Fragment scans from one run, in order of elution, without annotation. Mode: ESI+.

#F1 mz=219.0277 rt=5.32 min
strong (>30%): 205.011
medium (5-30%): 219.027 191.058 190.995 187.001 175.001 172.950 84.960
weak (<5%): 206.980 203.144 190.957 156.991 154.941 147.032

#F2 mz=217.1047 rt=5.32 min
strong (>30%): 217.105 203.017
medium (5-30%): 202.964 199.021 189.000 185.006 173.006
weak (<5%): 204.017 187.021 186.968 170.990 160.915 154.995 144.996 129.070 114.091 84.959

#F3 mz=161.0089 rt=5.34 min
strong (>30%): 161.010 159.013 146.993 146.973 132.959 129.031 115.015 96.938
medium (5-30%): 147.022 145.000 133.065 133.024 132.978 130.982 127.035 121.949 116.965 114.948 103.939 92.950 84.960 80.945

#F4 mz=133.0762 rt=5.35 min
strong (>30%): 133.076 104.963 90.948 56.942
medium (5-30%): 122.974 119.019 118.943 105.003 102.947 101.008 88.968 88.931 88.075 88.021 86.992 86.953 74.952 72.937 68.982
weak (<5%): 108.957 55.934

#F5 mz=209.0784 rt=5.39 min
strong (>30%): 209.078 163.002 84.960
medium (5-30%): 181.012 177.008 163.977 149.013 144.993 102.970 98.987
weak (<5%): 192.099 145.967 120.981 116.997

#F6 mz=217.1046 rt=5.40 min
strong (>30%): 217.105 203.016
medium (5-30%): 202.964 199.022 189.002 185.006 173.006
weak (<5%): 204.015 187.020 186.969 175.028 174.989 170.991 160.917 157.018 154.995 130.033 129.071 90.976 84.959 80.947

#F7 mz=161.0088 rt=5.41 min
strong (>30%): 161.011 159.013 146.993 146.973 132.957 129.031 115.015 96.938
medium (5-30%): 147.021 145.000 133.065 133.025 132.980 130.982 127.035 116.965 114.948 103.939 98.958 92.950 88.021 80.945

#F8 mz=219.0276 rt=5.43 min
strong (>30%): 205.011
medium (5-30%): 219.028 191.057 190.995 186.999 175.001 172.951 120.080 84.960
weak (<5%): 203.143 173.014 156.991 154.940 147.033 72.081

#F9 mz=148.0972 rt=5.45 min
strong (>30%): 84.960
medium (5-30%): 121.027 102.970
weak (<5%): 120.981 111.023

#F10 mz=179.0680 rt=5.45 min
strong (>30%): 159.013 150.968 147.965 147.020 146.994 136.952 132.955 119.018 118.942 104.963 90.948 84.959 72.937
medium (5-30%): 164.949 151.009 137.030 132.998 122.974 116.962 103.939 86.955 74.953

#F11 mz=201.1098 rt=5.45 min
strong (>30%): 201.113 187.019 159.013 154.965 144.997 108.959
medium (5-30%): 186.966 172.949 144.014 136.955 132.904 130.982 114.055 106.943
weak (<5%): 190.963 172.979 160.014 154.941 140.949 136.932 124.953 116.967

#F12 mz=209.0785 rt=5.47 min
strong (>30%): 209.078 163.003 84.960
medium (5-30%): 177.008 149.012 144.994 116.999 102.970 98.986
weak (<5%): 192.099 181.009 163.978 145.966 135.006 120.981

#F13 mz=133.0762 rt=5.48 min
strong (>30%): 133.076 104.964 90.948 72.937 56.943
medium (5-30%): 122.974 119.019 118.943 105.003 102.947 101.009 88.968 88.933 88.075 88.022 86.993 86.952 74.953 68.982
weak (<5%): 99.004 87.995

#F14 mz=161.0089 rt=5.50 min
strong (>30%): 161.010 159.013 146.994 146.973 132.958 129.030 115.015 114.949 96.938
medium (5-30%): 147.021 144.999 133.025 132.980 131.952 130.982 127.034 116.966 113.019 103.939 98.958 92.950 80.945

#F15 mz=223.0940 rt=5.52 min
strong (>30%): 223.094
medium (5-30%): 192.964 177.967 163.977 162.999 149.961 149.025 84.960
weak (<5%): 208.957 195.977 191.030 190.996 177.996 167.971 165.053 163.029 159.957 145.966 105.935 102.970 98.987 90.948

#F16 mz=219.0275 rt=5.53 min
strong (>30%): 205.011
medium (5-30%): 191.057 190.994 187.000 175.001 172.951
weak (<5%): 206.981 203.143 173.013 172.986 156.991 154.941 147.034 84.960

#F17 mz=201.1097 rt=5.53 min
strong (>30%): 201.110 187.019 159.013
medium (5-30%): 186.966 172.948 154.965 144.997 144.013 132.902 130.982 108.959 106.944
weak (<5%): 188.020 172.979 169.011 156.997 154.940 140.948 136.954 124.970 116.966 114.054

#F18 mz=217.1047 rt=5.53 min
strong (>30%): 217.105 203.016
medium (5-30%): 202.965 189.001 185.006 173.005 84.959
weak (<5%): 204.016 199.022 187.020 186.968 170.988 157.019 154.995 129.070 86.097 80.947

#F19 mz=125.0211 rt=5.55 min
strong (>30%): 111.023
medium (5-30%): 97.064 97.008 93.013 88.952

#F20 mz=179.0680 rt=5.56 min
strong (>30%): 159.015 150.968 147.965 147.020 146.994 136.953 132.956 122.974 119.018 118.943 104.963 90.948 86.955 84.960 72.937
medium (5-30%): 165.006 164.949 151.009 137.030 103.939 88.952 74.953

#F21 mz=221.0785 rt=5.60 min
strong (>30%): 221.077 90.977
medium (5-30%): 207.013 192.999 106.086 84.960
weak (<5%): 206.975 193.157 189.004 188.968 182.895 179.022 175.146 175.028 174.991 149.996 111.080 102.970 76.901

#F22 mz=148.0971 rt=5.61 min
strong (>30%): 84.960
medium (5-30%): 102.970
weak (<5%): 125.002 120.981 111.023

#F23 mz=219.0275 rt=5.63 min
strong (>30%): 205.011
medium (5-30%): 191.056 190.994 186.998 175.001 172.950
weak (<5%): 203.142 189.017 176.979 172.986 156.990 84.959

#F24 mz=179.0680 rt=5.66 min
strong (>30%): 179.064 104.963 84.960
medium (5-30%): 164.949 159.013 151.008 150.968 147.966 147.019 146.995 137.029 136.952 132.999 132.955 122.974 119.019 118.944 105.956 90.948 86.954 74.953 72.937

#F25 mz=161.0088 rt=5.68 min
strong (>30%): 161.010 159.013 146.993 132.959 129.030 127.035 115.015 96.938
medium (5-30%): 147.021 146.973 144.998 133.062 133.024 132.978 130.981 121.950 116.966 114.948 113.019 92.949 88.021 80.945

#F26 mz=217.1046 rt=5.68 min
strong (>30%): 217.105 203.016
medium (5-30%): 202.965 199.022 189.001 185.006 173.006 154.994 84.959
weak (<5%): 204.017 187.021 186.969 170.991 166.995 158.990 157.017 111.042 80.948

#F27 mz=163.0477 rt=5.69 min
strong (>30%): 132.958 104.963 88.968
medium (5-30%): 150.969 122.974 119.019 118.943 102.948 101.008 100.932 90.948 86.953 74.953 72.937 56.942
weak (<5%): 136.952 88.933 68.982

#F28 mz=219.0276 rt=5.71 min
strong (>30%): 205.012
medium (5-30%): 191.057 190.995 186.998 175.001 172.950
weak (<5%): 206.979 203.143 190.958 156.991 84.960

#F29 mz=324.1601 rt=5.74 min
strong (>30%): 193.101 192.096
medium (5-30%): 324.158 309.892 295.923 278.154 277.923 277.145 261.888 222.130 221.931 219.866 219.106 218.869 174.084 151.092 150.109 150.083 149.102 148.106 137.111 136.107

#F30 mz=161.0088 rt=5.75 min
strong (>30%): 161.010 159.014 146.993 146.973 132.959 129.031 127.035 115.015 114.948 96.938
medium (5-30%): 147.020 144.999 133.065 133.025 132.978 130.982 116.966 113.019 103.939 98.958 92.950 80.945

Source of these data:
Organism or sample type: Mus musculus
Mass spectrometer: Q Exactive HF
Material: pancreatic islets
Study: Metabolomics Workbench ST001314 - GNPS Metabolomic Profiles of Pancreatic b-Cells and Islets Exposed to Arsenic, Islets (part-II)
